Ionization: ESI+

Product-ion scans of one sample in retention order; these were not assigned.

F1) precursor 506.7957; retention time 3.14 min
M/Z, height
89.0580, 650
133.0864, 771
145.0179, 218
177.1112, 239
199.0997, 223
207.0522, 350
213.0413, 249
261.1487, 264
277.0993, 198
313.6759, 421
335.1923, 239
349.1848, 264
376.7113, 188
453.2073, 228
454.6796, 228
476.2667, 198
484.7588, 239
487.2922, 213
498.2836, 1000
498.7934, 599
499.7841, 264
505.2201, 193

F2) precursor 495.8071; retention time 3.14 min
M/Z, height
89.0587, 618
129.0538, 99
133.0850, 1000
177.1154, 163
181.0974, 106
185.0764, 121
203.1092, 140
267.9445, 108
280.1681, 126
305.0298, 101
317.1594, 103
349.1805, 118
393.2050, 323
413.2672, 121
437.2391, 269
449.2306, 204
450.2182, 111
481.2673, 227
487.2907, 190
487.7885, 160
493.2569, 204
494.2525, 217

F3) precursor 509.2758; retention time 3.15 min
M/Z, height
89.0596, 32
133.0846, 14
166.0914, 9
177.1139, 18
221.1357, 8
260.1415, 6
261.1268, 10
335.1911, 6
393.2109, 15
395.1527, 6
481.2594, 13
484.2520, 11
493.2585, 14
498.2864, 29
498.7838, 18
499.2844, 7
506.1483, 8
506.2688, 189
506.7686, 118
507.2701, 49
507.7724, 11
509.2753, 1000

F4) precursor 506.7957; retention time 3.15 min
M/Z, height
89.0597, 302
133.0874, 437
161.0634, 111
207.0511, 153
251.0844, 201
261.1353, 194
291.1606, 121
304.1503, 156
305.1514, 139
313.1684, 233
392.9678, 111
394.2119, 153
410.2013, 142
454.2495, 115
476.6715, 132
476.7670, 267
481.2671, 305
484.2485, 132
498.2827, 739
498.7915, 1000
499.2885, 330
505.2339, 184

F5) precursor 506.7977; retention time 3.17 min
M/Z, height
89.0584, 1000
133.0893, 446
155.0078, 204
175.0902, 210
194.1033, 217
195.0470, 198
207.0582, 191
247.1328, 389
277.1492, 331
285.1745, 229
313.1675, 210
331.1779, 255
375.2117, 198
415.2676, 255
435.2323, 191
447.0931, 198
463.4427, 274
473.2234, 204
479.2519, 191
498.2784, 981
498.7886, 280
505.2416, 242

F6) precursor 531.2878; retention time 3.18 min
M/Z, height
89.0606, 56
133.0867, 50
166.0893, 10
247.1340, 15
305.1682, 14
321.1389, 9
375.2053, 10
421.0458, 10
458.3723, 11
477.1649, 12
481.2666, 19
519.2350, 10
520.2922, 42
520.8065, 33
521.7919, 11
525.2797, 12
528.2795, 220
528.7813, 111
529.2607, 17
529.2972, 18
529.7875, 11
531.2888, 1000

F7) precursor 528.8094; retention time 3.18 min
M/Z, height
89.0564, 613
101.0573, 180
126.0475, 252
133.0847, 397
155.0733, 201
170.1094, 170
177.1096, 237
198.1247, 175
215.0605, 196
233.0781, 371
243.0975, 222
251.0760, 170
261.1259, 175
277.0947, 216
393.2114, 361
437.2431, 170
449.2371, 227
481.2463, 206
498.3105, 211
520.2980, 1000
520.8005, 577
525.2985, 325

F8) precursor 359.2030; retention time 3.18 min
M/Z, height
89.0595, 147
103.0549, 72
125.0578, 116
139.0532, 75
140.0026, 75
155.0249, 78
161.0093, 69
161.1150, 75
181.0525, 122
182.0741, 78
186.1236, 72
201.0612, 119
209.9439, 111
229.0852, 72
270.0359, 80
277.0887, 89
277.1136, 94
292.1394, 80
343.1660, 78
350.0042, 75
357.1401, 72
359.2035, 1000

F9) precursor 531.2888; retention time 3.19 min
M/Z, height
89.0582, 23
133.0865, 21
177.1129, 7
181.0838, 8
247.1374, 16
251.0771, 8
313.1697, 10
333.1267, 9
393.2111, 9
449.2306, 10
481.2747, 11
506.2622, 7
520.2995, 38
520.7995, 35
520.9618, 8
521.2968, 26
528.2770, 168
528.7788, 130
529.1694, 9
529.2849, 47
529.7872, 15
531.2880, 1000

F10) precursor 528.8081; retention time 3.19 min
M/Z, height
89.0596, 991
133.0920, 748
145.0911, 308
169.0110, 346
169.9941, 262
177.1157, 318
183.0666, 318
217.0997, 467
227.1470, 318
251.1505, 299
275.1516, 290
330.9514, 290
363.0790, 271
381.1920, 393
438.2400, 551
451.2426, 290
466.1234, 262
493.2623, 813
520.2932, 869
520.7988, 1000
521.3065, 617
526.2880, 308

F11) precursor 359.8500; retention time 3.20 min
M/Z, height
89.0590, 363
157.0469, 300
162.0667, 350
185.0944, 425
191.0592, 350
193.0816, 388
199.0762, 300
209.0710, 587
233.0725, 388
238.0337, 438
243.0832, 337
299.1412, 700
313.0874, 363
314.1335, 375
315.1137, 325
315.1437, 300
322.1362, 363
323.1953, 337
333.1140, 738
338.9858, 313
343.2178, 313
359.8511, 1000

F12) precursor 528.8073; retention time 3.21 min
M/Z, height
89.0593, 662
90.0619, 254
133.0870, 1000
155.1120, 323
167.0754, 300
177.1158, 285
203.1154, 277
207.0480, 423
243.1218, 254
252.0882, 254
313.1806, 269
349.1912, 400
357.2062, 254
362.1852, 246
387.1618, 308
437.2330, 492
472.3902, 292
493.2642, 246
509.8134, 408
520.3044, 677
520.7981, 423
521.3125, 362

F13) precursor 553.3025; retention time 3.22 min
M/Z, height
89.0608, 23
133.0865, 26
177.1115, 17
233.0742, 10
247.1482, 12
334.1913, 10
349.8342, 12
393.2105, 14
403.2396, 11
433.2537, 11
481.2676, 14
525.2886, 13
528.3013, 10
537.2760, 18
537.3049, 16
542.3122, 60
542.8130, 36
550.2925, 184
550.7944, 105
551.2970, 67
551.6417, 18
553.3023, 1000

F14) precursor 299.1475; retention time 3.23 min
M/Z, height
100.1136, 67
125.0943, 55
158.0909, 95
163.0755, 80
179.0833, 110
182.0791, 58
183.0876, 138
221.1124, 83
228.0067, 73
237.9771, 49
259.0856, 73
276.1112, 52
299.1474, 1000

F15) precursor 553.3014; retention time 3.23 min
M/Z, height
87.0428, 17
89.0572, 37
133.0832, 10
134.0873, 10
166.0913, 12
177.1143, 12
209.0568, 10
239.1457, 12
243.1133, 10
332.1582, 16
349.1755, 13
437.2426, 9
481.2610, 15
498.2692, 10
528.2863, 10
537.2856, 12
542.3116, 38
542.8181, 49
550.2918, 184
550.8000, 106
551.2966, 51
553.3016, 1000

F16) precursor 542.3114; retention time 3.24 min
M/Z, height
89.0598, 790
101.0622, 176
133.0866, 1000
177.1119, 610
188.1017, 327
203.1077, 289
221.1358, 123
232.1311, 264
269.1483, 151
305.1610, 170
313.1684, 145
349.1816, 195
381.7166, 138
393.2065, 145
437.2414, 195
477.2395, 129
481.2664, 506
482.2559, 135
494.2646, 141
532.8447, 135
539.2679, 248
542.3097, 729

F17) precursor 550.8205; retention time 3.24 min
M/Z, height
89.0595, 314
133.0854, 577
174.0501, 183
177.1077, 394
188.1015, 171
189.0423, 171
189.0789, 194
233.0682, 400
251.0811, 212
269.1497, 246
287.1701, 286
350.1876, 183
391.2038, 200
413.2293, 177
437.2447, 183
498.1832, 194
520.3080, 194
542.3152, 1000
542.8140, 388
543.3097, 217
549.2543, 223
549.2825, 194

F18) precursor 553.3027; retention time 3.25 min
M/Z, height
89.0482, 23
89.0600, 44
133.0866, 104
175.0666, 13
177.1126, 34
177.1346, 14
221.1438, 18
225.1205, 17
235.1370, 13
239.1537, 16
247.1377, 14
269.1482, 18
280.1753, 16
542.3069, 47
542.8039, 22
543.3193, 18
547.3432, 14
550.2926, 146
550.7946, 89
551.2994, 49
551.7879, 18
553.3026, 1000

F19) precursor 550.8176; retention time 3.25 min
M/Z, height
89.0601, 1000
102.0743, 180
117.9593, 155
131.0772, 165
133.0851, 469
175.0962, 170
177.1079, 232
189.1096, 196
207.0567, 165
212.1118, 160
252.0690, 150
283.1775, 211
349.0880, 165
390.0339, 242
444.2415, 186
454.8998, 191
458.7546, 165
483.2133, 150
525.1942, 211
539.8271, 150
542.3181, 794
542.8173, 474

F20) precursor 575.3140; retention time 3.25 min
M/Z, height
89.0602, 36
133.0876, 29
166.0878, 21
221.1353, 27
298.1474, 19
305.1562, 20
308.1830, 18
324.0238, 27
347.1597, 19
348.2040, 23
437.2352, 23
449.2380, 29
467.7772, 19
511.2926, 21
522.1403, 27
564.3232, 66
564.8287, 38
572.0267, 19
572.3032, 170
572.8043, 116
573.3163, 52
575.3135, 1000

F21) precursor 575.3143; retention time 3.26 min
M/Z, height
89.0590, 31
133.0867, 21
163.0272, 13
172.0916, 10
177.1080, 12
191.9920, 10
243.1227, 13
245.1812, 11
283.1754, 10
393.2034, 10
405.1984, 11
437.2387, 10
463.2483, 13
550.2731, 11
557.2653, 14
564.3262, 18
564.8199, 34
569.3124, 17
572.3082, 168
572.8069, 51
573.3065, 37
575.3140, 1000

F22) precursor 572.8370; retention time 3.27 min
M/Z, height
89.0613, 551
90.0586, 347
133.0866, 959
166.0956, 337
175.1003, 367
178.0406, 316
207.0584, 439
251.0762, 479
304.1149, 357
335.1962, 377
401.2270, 377
471.0707, 337
481.2668, 479
525.2917, 531
552.1884, 347
564.3168, 673
564.8265, 1000
565.8237, 357
567.6109, 388
569.3167, 429
569.8970, 337
571.2750, 367

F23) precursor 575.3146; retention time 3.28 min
M/Z, height
89.0594, 33
133.0869, 28
173.0849, 11
177.1131, 15
218.0734, 11
233.0758, 18
251.0830, 13
313.6734, 12
316.9744, 11
393.2065, 23
408.0174, 12
452.9604, 12
467.2679, 14
481.2737, 23
493.2972, 15
564.3232, 58
564.8336, 31
572.3051, 112
572.8068, 78
573.3326, 34
573.8053, 18
575.3146, 1000

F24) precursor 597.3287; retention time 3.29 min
M/Z, height
89.0571, 38
133.0864, 30
211.0291, 25
247.1445, 25
313.1773, 30
422.1057, 27
497.1154, 25
532.0918, 29
537.2922, 34
549.2632, 26
550.9852, 29
567.6008, 25
586.3289, 45
586.8381, 65
587.3388, 38
587.8394, 27
594.3141, 183
594.8229, 123
595.1760, 26
595.3466, 108
595.8001, 35
597.3276, 1000

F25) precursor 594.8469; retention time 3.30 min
M/Z, height
198.1395, 246
207.0605, 590
211.0897, 246
261.0017, 246
273.0326, 238
281.0594, 279
313.1830, 270
340.1240, 229
357.2010, 270
362.1826, 229
396.0594, 246
409.9292, 262
417.1447, 229
498.1804, 246
524.0668, 229
525.2788, 303
554.2554, 229
564.7133, 287
566.9691, 270
586.3347, 1000
586.8422, 754
592.3216, 287

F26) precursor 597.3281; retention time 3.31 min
M/Z, height
89.0565, 23
133.0855, 30
161.0625, 12
177.1128, 21
178.1094, 12
232.1338, 13
246.0771, 14
292.9666, 12
365.1499, 16
393.2055, 16
440.2240, 12
443.1385, 15
525.2855, 15
580.2332, 14
586.3336, 63
586.8400, 22
587.3377, 27
594.3173, 112
594.8184, 102
595.3240, 56
595.7493, 14
597.3303, 1000

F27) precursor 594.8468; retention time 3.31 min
M/Z, height
89.0572, 299
135.0919, 201
137.0587, 181
161.0610, 257
177.1176, 306
195.0635, 215
236.1196, 333
265.1514, 257
287.1443, 243
292.9305, 187
301.9827, 278
304.1700, 243
349.2031, 201
365.1686, 194
367.4534, 181
504.2929, 194
525.3034, 257
581.3065, 201
586.3354, 1000
586.8349, 701
591.3051, 236
593.2886, 597

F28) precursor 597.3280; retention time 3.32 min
M/Z, height
85.0295, 39
89.0554, 103
133.0869, 69
175.0284, 44
221.1396, 38
227.1288, 35
277.0711, 42
277.1013, 55
283.1452, 34
291.1677, 37
421.8396, 37
449.2082, 37
456.4004, 38
459.3095, 52
512.0292, 40
575.8573, 35
586.8438, 35
587.3491, 47
594.3104, 82
594.8197, 101
595.3278, 89
597.3270, 1000

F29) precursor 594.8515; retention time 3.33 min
M/Z, height
89.0532, 391
133.0619, 232
133.0875, 1000
165.0928, 239
177.1116, 290
257.0715, 225
303.1393, 254
328.9361, 268
346.2687, 232
347.1172, 225
383.2307, 290
394.1159, 246
416.9366, 239
419.1296, 217
419.1793, 217
435.2277, 225
473.1102, 225
478.1524, 217
480.4590, 275
572.3093, 304
586.3425, 739
586.8314, 398

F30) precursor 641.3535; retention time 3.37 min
M/Z, height
218.0665, 76
249.0750, 68
299.9197, 62
305.1558, 62
308.1521, 56
334.9052, 72
335.0024, 64
368.0885, 64
439.0570, 68
464.0947, 62
469.2076, 62
469.5428, 56
481.0727, 58
580.9536, 56
591.2444, 68
602.0253, 72
630.3482, 74
638.3376, 375
638.8389, 138
639.3877, 62
639.8458, 70
641.3526, 1000

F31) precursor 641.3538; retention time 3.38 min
M/Z, height
89.0561, 31
151.0382, 29
152.0416, 33
177.1215, 42
241.1574, 28
284.0520, 34
319.9418, 36
359.1355, 35
474.8497, 30
479.0919, 33
483.1467, 30
486.5625, 29
602.0315, 48
630.8810, 34
635.1860, 29
637.2807, 29
637.9778, 34
638.3448, 122
638.8469, 131
639.2932, 53
639.3561, 66
641.3541, 1000

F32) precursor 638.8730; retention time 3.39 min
M/Z, height
89.0607, 441
218.0991, 224
231.0827, 182
286.1010, 203
320.1770, 203
362.0082, 189
367.0324, 182
374.2658, 210
419.2611, 266
437.2003, 224
456.1416, 189
481.2639, 203
540.8084, 245
546.5679, 287
550.9899, 189
552.1432, 322
582.0208, 189
584.1371, 308
591.6761, 182
630.8787, 378
636.3110, 203
638.8699, 1000

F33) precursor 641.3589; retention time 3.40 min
M/Z, height
89.0603, 174
103.0408, 79
133.0832, 205
151.0530, 95
163.0955, 88
166.0904, 95
177.1153, 143
236.1468, 91
239.1540, 105
250.1607, 93
259.1635, 98
265.1646, 110
272.9708, 112
284.7899, 76
367.8854, 79
411.9926, 84
525.2974, 107
567.0108, 79
638.3524, 148
638.8766, 165
639.3586, 110
641.3553, 1000

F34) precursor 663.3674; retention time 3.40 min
M/Z, height
201.1098, 55
251.0748, 50
258.0634, 50
272.1592, 54
274.0734, 72
296.1051, 52
333.6620, 67
479.4318, 52
485.5712, 55
510.1557, 57
529.0692, 52
616.9314, 52
619.7966, 59
637.5416, 63
650.0167, 52
652.8906, 79
660.8292, 54
660.9023, 102
660.9749, 65
661.3574, 120
661.8308, 120
663.3691, 1000

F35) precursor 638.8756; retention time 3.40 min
M/Z, height
89.0569, 946
133.0874, 1000
134.0856, 487
144.0772, 432
177.1080, 662
207.0582, 459
214.1315, 446
217.1092, 635
221.1414, 622
243.1554, 406
249.1519, 432
322.0744, 419
334.1819, 432
450.1107, 432
456.7871, 527
462.0860, 541
487.0425, 662
495.1008, 487
563.1057, 446
602.0146, 933
628.4164, 567
630.8797, 729

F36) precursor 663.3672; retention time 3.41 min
M/Z, height
201.1104, 32
272.9355, 40
279.0907, 36
280.0387, 36
287.1900, 46
288.8994, 36
291.1927, 57
428.1211, 42
435.0430, 44
458.1123, 38
505.0027, 35
533.8110, 40
612.0103, 40
622.0340, 42
624.3583, 38
641.6673, 34
652.3816, 83
653.9720, 46
660.3568, 78
660.9009, 75
661.3755, 59
663.3657, 1000

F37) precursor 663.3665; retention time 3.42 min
M/Z, height
133.0843, 84
170.0071, 89
172.0980, 66
178.0302, 66
289.0434, 66
292.1479, 66
309.1872, 75
346.2093, 68
350.0688, 91
355.9668, 68
393.2025, 64
503.5874, 73
566.4965, 71
569.0046, 64
578.1042, 68
621.3496, 78
660.3545, 226
660.8691, 132
661.3185, 68
661.3748, 162
661.6716, 71
663.3688, 1000

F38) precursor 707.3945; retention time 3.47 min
M/Z, height
185.0247, 113
231.0945, 78
245.0890, 74
290.0497, 69
317.1041, 83
323.1781, 76
335.0359, 76
353.3684, 101
400.6740, 64
450.0486, 69
453.5550, 67
490.5389, 76
496.9800, 69
501.1951, 78
520.8170, 69
556.1526, 69
587.6467, 64
622.0358, 149
644.0103, 347
704.3907, 172
704.9022, 163
707.3964, 1000

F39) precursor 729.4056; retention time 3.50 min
M/Z, height
97.1088, 105
151.0396, 174
184.0134, 117
193.1297, 96
213.1128, 90
230.0236, 99
303.1480, 81
375.0233, 84
413.0226, 81
443.0837, 114
445.2513, 102
477.0186, 84
522.2849, 129
523.1609, 102
531.5211, 96
559.5729, 111
611.1060, 81
718.4711, 108
725.3511, 87
726.8772, 87
726.9531, 96
729.4059, 1000

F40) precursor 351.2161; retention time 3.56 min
M/Z, height
125.0929, 48
181.0478, 46
202.9861, 80
226.9138, 48
229.0771, 46
229.9264, 55
230.0793, 44
239.1714, 50
247.0860, 95
247.9781, 44
248.0678, 63
259.1202, 61
282.0432, 46
291.1487, 57
291.1807, 57
298.1051, 76
314.1161, 67
319.1047, 67
337.1296, 50
349.0832, 61
349.1933, 122
351.2138, 1000

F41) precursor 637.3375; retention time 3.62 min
M/Z, height
103.0396, 55
133.0855, 71
152.0022, 65
183.9535, 57
273.1479, 71
288.0885, 59
428.0652, 65
428.6668, 52
447.9641, 63
518.7058, 63
532.9084, 69
543.6190, 59
578.0003, 52
597.8222, 59
601.1541, 57
601.9699, 67
628.6809, 59
629.0420, 63
635.3384, 76
635.4165, 59
635.7954, 61
637.3419, 1000

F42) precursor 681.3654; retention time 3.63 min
M/Z, height
89.0591, 64
104.0794, 62
133.0864, 55
208.0415, 75
271.0233, 55
277.0732, 84
323.1655, 62
331.9527, 84
334.9955, 69
341.0617, 82
348.9784, 55
386.0234, 66
393.9532, 55
469.2170, 55
476.2438, 58
491.9420, 60
493.2645, 82
506.0365, 55
589.1220, 62
622.0283, 142
677.3290, 60
681.3671, 1000

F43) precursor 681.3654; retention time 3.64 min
M/Z, height
90.9761, 64
111.0776, 55
149.1261, 70
158.9069, 74
205.0399, 49
205.1797, 53
212.0376, 53
227.9642, 62
351.2036, 45
351.7094, 55
492.1275, 57
562.0003, 47
569.8898, 49
589.9933, 51
630.1169, 49
649.6032, 55
663.6914, 53
668.6816, 70
670.7294, 79
678.0273, 68
678.3990, 64
681.3671, 1000

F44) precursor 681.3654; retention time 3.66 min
M/Z, height
103.0722, 55
189.1298, 51
207.0634, 57
230.9880, 62
263.0890, 55
267.1891, 81
288.0841, 57
293.1227, 68
297.1468, 55
299.0179, 73
304.0324, 64
400.1232, 57
417.9504, 57
425.1364, 59
427.3394, 53
436.0419, 70
466.4415, 57
479.4573, 62
505.2134, 73
548.1985, 62
678.3679, 55
681.3726, 1000

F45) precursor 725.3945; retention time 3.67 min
M/Z, height
162.9079, 45
207.0644, 35
228.0600, 35
235.0604, 47
252.9716, 45
293.9514, 38
305.0198, 47
342.9402, 39
351.0616, 39
370.9890, 52
404.0999, 41
516.0273, 41
544.4595, 39
613.7489, 44
653.7530, 68
654.1060, 38
682.1794, 41
706.1445, 45
719.7247, 38
722.2998, 38
722.8185, 44
725.3929, 1000

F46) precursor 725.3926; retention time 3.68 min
M/Z, height
145.0688, 34
195.0244, 32
197.1408, 33
210.9260, 45
217.0752, 36
276.1701, 35
287.9437, 43
355.1308, 47
394.0681, 38
399.2933, 34
401.6509, 32
415.1461, 36
507.2003, 38
537.3057, 58
544.2480, 40
557.5328, 34
622.0406, 40
652.8931, 38
670.4651, 32
714.0468, 32
720.6046, 32
725.3935, 1000

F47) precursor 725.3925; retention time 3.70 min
M/Z, height
89.0585, 55
106.0362, 65
131.0421, 62
133.0893, 62
184.0769, 65
196.0076, 55
207.0164, 57
351.1842, 87
359.7749, 62
424.9104, 55
436.8893, 65
455.0439, 60
501.5548, 55
586.0598, 85
586.3004, 57
607.9785, 57
622.0323, 80
628.3261, 70
644.0258, 60
657.9632, 82
723.4190, 85
725.3954, 1000

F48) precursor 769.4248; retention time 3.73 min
M/Z, height
178.1076, 54
271.0979, 30
303.1721, 35
318.8768, 34
372.9907, 32
385.1065, 32
413.1787, 38
425.0188, 46
438.0970, 31
454.0724, 41
470.9874, 31
510.2769, 41
521.9211, 42
554.9832, 31
581.3085, 34
608.2666, 36
622.0126, 37
649.6272, 35
667.2191, 35
681.5646, 32
766.4321, 32
769.4172, 1000

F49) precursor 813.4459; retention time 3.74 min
M/Z, height
168.0736, 23
233.0723, 24
251.0800, 23
260.1362, 30
271.0101, 30
275.0636, 23
301.1134, 21
301.1331, 20
318.0830, 20
364.1318, 22
381.0970, 21
492.1375, 21
493.1660, 26
501.9608, 21
520.5634, 21
557.0901, 33
581.6661, 25
603.2742, 21
679.0881, 22
726.5428, 23
766.3312, 20
813.4457, 1000

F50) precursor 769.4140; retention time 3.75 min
M/Z, height
151.0785, 52
281.0410, 57
302.9691, 91
327.9510, 91
328.0906, 72
376.2281, 57
405.2310, 78
412.9457, 76
456.1914, 72
474.9060, 50
480.6813, 50
485.4854, 61
511.2846, 63
517.5808, 61
544.0073, 52
548.1634, 52
566.0137, 50
567.0703, 59
581.3060, 57
750.3731, 59
756.2047, 54
769.4200, 1000

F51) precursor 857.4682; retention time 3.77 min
M/Z, height
172.9848, 31
250.9529, 22
285.0775, 20
287.0804, 22
303.0590, 31
337.0693, 25
354.9633, 24
363.0912, 28
377.0064, 25
393.0858, 26
396.1516, 25
455.1284, 27
458.0642, 26
468.9669, 19
494.9592, 19
583.1465, 21
651.2432, 22
663.8508, 21
703.5790, 21
810.0315, 37
854.5125, 21
857.4717, 1000

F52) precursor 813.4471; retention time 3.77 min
M/Z, height
195.0630, 50
215.1339, 71
310.0457, 69
361.9802, 54
370.9229, 62
407.2309, 54
451.0347, 100
468.2542, 108
472.0445, 50
501.6139, 48
502.9648, 58
535.7537, 48
556.2684, 52
589.5950, 52
611.1343, 54
619.5143, 50
692.1694, 52
708.3928, 81
729.2266, 62
741.6995, 50
805.0923, 50
813.4395, 1000

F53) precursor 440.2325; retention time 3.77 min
M/Z, height
89.0574, 60
149.0112, 98
180.0719, 60
196.1331, 70
215.1295, 225
235.0447, 62
247.9551, 57
249.1482, 57
257.0900, 67
257.1367, 62
310.6655, 67
313.0653, 98
316.1900, 70
322.1566, 75
367.7127, 62
376.2123, 62
397.1269, 78
424.1976, 60
437.2859, 70
438.2918, 181
438.7250, 192
440.2301, 1000

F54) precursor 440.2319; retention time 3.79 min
M/Z, height
107.0684, 84
107.0851, 81
139.0052, 78
163.0190, 141
177.1100, 93
191.1438, 96
207.0822, 81
215.1289, 264
215.1647, 84
244.1105, 93
253.1405, 84
283.2270, 84
303.2170, 96
309.1938, 84
330.9658, 93
350.9902, 78
354.2555, 78
402.8422, 99
418.9790, 99
437.2562, 186
437.7239, 213
440.2338, 1000

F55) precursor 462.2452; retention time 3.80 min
M/Z, height
87.0440, 82
183.1120, 58
189.1110, 44
209.1136, 48
215.1262, 55
303.1722, 49
310.1188, 41
338.9468, 42
354.1970, 42
373.1416, 45
374.6920, 46
387.1399, 42
389.9619, 51
401.1970, 55
427.2583, 52
442.2529, 58
442.7578, 56
443.1780, 42
459.2306, 154
459.7375, 118
460.2819, 107
462.2472, 1000

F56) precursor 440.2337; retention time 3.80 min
M/Z, height
89.0564, 99
101.0576, 188
123.0808, 84
133.0862, 233
187.1268, 113
190.1133, 78
197.9724, 119
215.1292, 176
231.9810, 81
235.0121, 90
271.1347, 84
320.0065, 102
322.0126, 87
332.9457, 84
347.2170, 140
369.0129, 93
391.2393, 84
398.2358, 87
401.1636, 84
438.2328, 158
438.7218, 93
440.2315, 1000

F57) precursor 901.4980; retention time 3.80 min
M/Z, height
168.0403, 29
195.0930, 27
215.1236, 30
306.9832, 38
308.0745, 25
421.0717, 27
455.0798, 27
467.9060, 28
493.2369, 24
507.0331, 28
525.0270, 27
569.1064, 25
629.1498, 28
681.0411, 25
689.0130, 34
713.3854, 28
724.3569, 26
760.2770, 28
773.1660, 30
897.5511, 41
898.4761, 45
901.4999, 1000

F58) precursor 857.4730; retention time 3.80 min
M/Z, height
239.1081, 47
299.0094, 36
319.1546, 46
349.0794, 36
390.8069, 38
405.1198, 41
469.0973, 57
500.1985, 38
506.5275, 38
528.4680, 38
574.2178, 44
603.9998, 43
620.5608, 44
644.0100, 49
649.0043, 41
670.8515, 38
706.8948, 47
723.0941, 38
749.1478, 38
774.6494, 38
806.3547, 47
857.4705, 1000

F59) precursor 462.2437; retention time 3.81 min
M/Z, height
147.1158, 31
177.1153, 53
189.1131, 42
189.1347, 33
215.1292, 135
216.1207, 59
251.0746, 30
257.1451, 30
268.1140, 33
398.0379, 30
398.2310, 31
401.1269, 30
417.1882, 31
421.2385, 30
442.2667, 43
442.7483, 43
459.2445, 101
459.2986, 33
459.7428, 133
460.1734, 32
460.2204, 37
462.2426, 1000

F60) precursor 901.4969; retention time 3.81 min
M/Z, height
127.0807, 34
216.1267, 37
312.0462, 42
338.0582, 28
392.0717, 31
424.8248, 43
444.0755, 31
494.6979, 29
497.0717, 48
521.6141, 32
530.5665, 46
544.9338, 29
547.3953, 30
551.0425, 39
724.2701, 29
753.2631, 44
849.1841, 31
880.5357, 31
897.5563, 35
899.4797, 39
899.5394, 35
901.4951, 1000

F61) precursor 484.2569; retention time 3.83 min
M/Z, height
121.0754, 43
144.0741, 43
215.1284, 53
240.1370, 37
243.1298, 36
243.1698, 40
245.1362, 30
253.1383, 30
320.0604, 33
333.1654, 31
345.1873, 35
397.2142, 33
420.7258, 35
426.0793, 34
426.7750, 31
463.6866, 31
464.2527, 36
464.7601, 86
481.2464, 227
481.7603, 102
482.2393, 45
484.2573, 1000

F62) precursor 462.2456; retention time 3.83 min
M/Z, height
121.0767, 135
133.0735, 83
171.1057, 110
189.1087, 68
192.1161, 93
215.1345, 117
216.1348, 142
217.1485, 68
229.0564, 93
233.0676, 125
233.1010, 71
249.1104, 76
266.9171, 73
303.1086, 83
303.1818, 78
396.8552, 90
398.1146, 71
449.2559, 73
459.2306, 164
459.2640, 193
459.7359, 240
462.2446, 1000

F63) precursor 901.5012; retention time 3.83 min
M/Z, height
209.0836, 81
314.0819, 109
383.6756, 67
405.3732, 100
423.0085, 78
431.3123, 86
434.0562, 109
453.2740, 75
483.9436, 131
517.0620, 75
519.8782, 92
547.0957, 92
548.8417, 72
557.9542, 89
599.0009, 78
622.0136, 89
642.6549, 75
668.1294, 72
696.9563, 72
699.0928, 92
732.2874, 67
901.5012, 1000
